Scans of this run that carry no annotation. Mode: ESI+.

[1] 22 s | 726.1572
726.158|100.0
708.141|16.4
607.121|13.8
590.120|7.5
377.052|5.3
589.113|5.0
352.912|4.9
458.927|4.1
350.915|3.5
608.133|2.9
405.915|2.9
460.915|2.9
566.922|2.6
717.448|2.5

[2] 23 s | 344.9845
262.924|100.0
344.982|56.2
112.896|55.7
262.981|47.5
98.919|42.6
114.894|20.5
270.824|20.4
104.993|20.3
180.964|14.1
181.022|11.1
285.071|11.0
268.830|9.2
120.965|8.8
328.084|7.5

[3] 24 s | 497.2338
136.940|100.0
316.920|90.3
218.943|57.5
234.917|40.5
497.236|31.9
398.922|27.4
300.945|25.2
332.892|16.0
414.897|5.6

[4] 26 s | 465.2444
465.242|100.0
300.945|34.9
136.939|21.1
218.942|18.2
284.970|9.7
202.969|6.2
382.950|3.8
366.972|3.3
367.024|1.4
202.985|0.9
307.011|0.8
456.802|0.7

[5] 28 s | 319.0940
319.094|100.0
138.939|17.5
136.940|12.7
220.941|8.6
94.930|8.1
274.913|6.2
236.919|5.0
221.037|4.1
218.943|3.4
176.876|2.8
259.055|2.0
234.914|1.9
160.902|1.5
220.898|1.3

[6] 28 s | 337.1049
337.106|100.0
176.876|15.8
254.967|11.8
178.876|7.0
277.018|5.8
96.928|5.2
255.067|4.2
140.950|4.1
236.905|4.0
138.936|3.1
136.939|3.1
136.947|3.1
238.915|2.7

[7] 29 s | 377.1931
377.193|100.0
294.927|28.2
278.958|10.9
295.010|8.3
136.936|6.9
136.977|5.4
256.963|4.7
94.928|4.4
136.984|3.4
120.968|3.2
279.095|2.6
234.963|2.4
180.964|2.3
192.907|2.1

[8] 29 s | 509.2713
509.276|100.0
427.143|26.0
447.122|13.6
425.129|11.9
449.000|4.9
465.047|3.0
449.009|2.9
447.082|2.9
176.876|2.5
254.974|2.2
429.290|1.9
254.988|1.5
123.093|1.0
465.069|1.0

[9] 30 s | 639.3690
639.370|100.0
425.136|16.9
445.229|10.9
253.089|6.0
409.157|3.6
195.034|2.9
637.333|1.5
59.062|1.2
427.129|1.0
637.346|0.9
426.125|0.7
89.060|0.7
147.105|0.6
131.105|0.5

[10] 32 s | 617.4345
617.435|100.0
425.136|37.4
608.928|10.0
409.161|9.8
600.425|8.0
231.170|7.7
426.143|6.0
411.171|5.7
615.439|3.8
133.086|3.3
608.851|3.2
416.262|2.8
415.254|2.8
231.189|2.7

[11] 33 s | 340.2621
340.259|100.0
323.243|68.7
305.117|19.5
323.127|12.6
259.113|10.6
159.136|6.3
193.059|4.6
327.352|4.5
59.055|4.4
89.058|4.3
277.215|4.1
245.099|3.9
243.126|3.9
133.090|3.8

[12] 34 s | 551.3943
453.164|100.0
551.396|57.0
447.119|9.0
542.878|6.6
159.135|4.3
89.062|4.3
534.164|3.9
415.198|3.5
101.096|3.3
137.070|3.2
161.118|2.9
469.161|2.5
177.113|2.3
145.127|2.1

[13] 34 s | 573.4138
573.408|100.0
513.187|27.4
513.167|14.2
453.151|13.4
203.169|12.9
159.137|7.1
89.059|6.5
467.193|6.3
564.902|6.1
379.120|5.7
177.106|4.7
235.159|4.5
570.809|4.2
300.718|4.1

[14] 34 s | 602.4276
602.436|100.0
203.166|6.4
585.430|5.3
585.410|4.1
191.134|3.4
387.192|3.4
159.136|3.2
593.927|3.0
189.152|2.8
198.190|2.7
89.058|2.6
145.124|2.6
101.095|2.6
247.191|1.9

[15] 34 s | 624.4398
624.445|100.0
615.925|18.8
387.183|11.7
388.194|10.1
195.037|9.2
203.164|8.6
432.248|7.2
404.206|6.6
219.182|6.0
221.183|5.8
616.424|5.4
415.219|5.2
119.088|4.8
220.177|4.3

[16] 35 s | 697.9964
697.991|100.0
133.086|8.0
307.724|7.5
415.210|6.6
177.111|6.4
249.171|5.1
89.061|4.6
119.080|3.5
454.174|3.4
689.471|2.8

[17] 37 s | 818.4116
415.211|100.0
432.238|42.9
387.180|19.1
818.409|15.6
119.086|10.3
404.206|10.1
281.138|5.3
135.080|2.7

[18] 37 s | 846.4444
415.210|100.0
432.236|40.1
846.439|13.7
119.086|13.2
281.138|11.4
135.080|5.1
397.200|3.0
295.117|2.9

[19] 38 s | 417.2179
417.217|100.0
119.086|79.4
120.089|46.9
121.093|13.1
135.079|5.6
136.083|2.7
91.055|2.7
399.207|2.2
107.087|1.7
118.073|1.7
117.074|1.6

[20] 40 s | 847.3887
415.211|100.0
416.216|93.8
432.238|38.9
433.242|38.0
119.086|15.2
281.139|8.9
135.081|4.8
120.089|4.4
282.142|3.9
295.117|2.2

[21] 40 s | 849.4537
416.214|100.0
417.217|97.1
415.211|52.3
418.220|49.9
849.449|48.9
434.244|45.2
433.241|39.8
435.244|24.7
119.086|20.4
432.239|18.8
120.089|9.0
281.139|6.4
282.144|5.7
135.081|4.6

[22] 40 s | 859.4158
445.212|100.0
473.263|65.5
194.116|38.3
859.412|21.4
445.236|20.1
224.102|14.2
453.170|7.8
417.216|7.5
467.197|6.3
416.208|4.5
252.097|3.4
134.094|3.0
117.063|2.4
850.600|2.1

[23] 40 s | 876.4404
445.212|100.0
415.212|74.4
432.236|31.5
194.118|22.5
876.447|12.9
119.086|7.9
461.269|7.4
460.268|6.2
462.278|4.7
281.137|3.9
462.243|3.9
252.103|3.8
859.404|3.6
224.105|3.2

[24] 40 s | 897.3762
453.167|100.0
483.167|62.7
897.366|12.3

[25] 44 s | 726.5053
726.516|100.0
312.162|72.2
415.212|62.7
432.240|18.5
456.168|10.9
119.087|9.0
227.068|8.3
312.109|8.2
454.171|6.3
453.162|3.6
112.076|3.4
718.010|3.4
666.172|3.1
312.194|3.0

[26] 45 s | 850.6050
850.609|100.0
417.219|16.0
416.215|12.7
418.221|11.6
434.244|6.9
415.212|6.5
435.246|6.0
433.242|5.8
419.226|5.2
437.194|4.4
119.085|3.1
432.237|2.7
436.251|2.4
833.587|1.9

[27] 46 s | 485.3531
485.355|100.0
476.840|56.6
468.369|24.8
133.082|12.5
291.273|9.2
284.176|9.1
59.052|8.8
450.365|8.6
135.081|7.8
243.251|6.3
89.058|5.7
177.115|5.4
147.099|4.9
205.139|3.9

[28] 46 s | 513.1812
513.178|100.0
453.158|39.3
379.106|12.5
319.084|9.8
259.070|5.6
233.047|4.7
185.013|4.2
275.057|3.4
98.975|3.4
496.206|3.3
124.990|3.0
215.037|3.0
229.054|2.7
247.059|2.3

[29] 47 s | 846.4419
415.211|100.0
432.238|30.4
119.086|10.9
846.444|10.2
281.139|7.6
135.080|3.5

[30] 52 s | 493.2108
451.167|100.0
493.208|62.7
331.128|33.9
395.104|26.9
387.196|20.8
484.355|15.7
377.094|14.7
321.017|11.2
476.305|10.2
433.167|10.1
175.017|9.3
433.130|8.8
433.149|6.0
227.046|4.7

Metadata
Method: positive mode
Run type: pooled QC
Dataset: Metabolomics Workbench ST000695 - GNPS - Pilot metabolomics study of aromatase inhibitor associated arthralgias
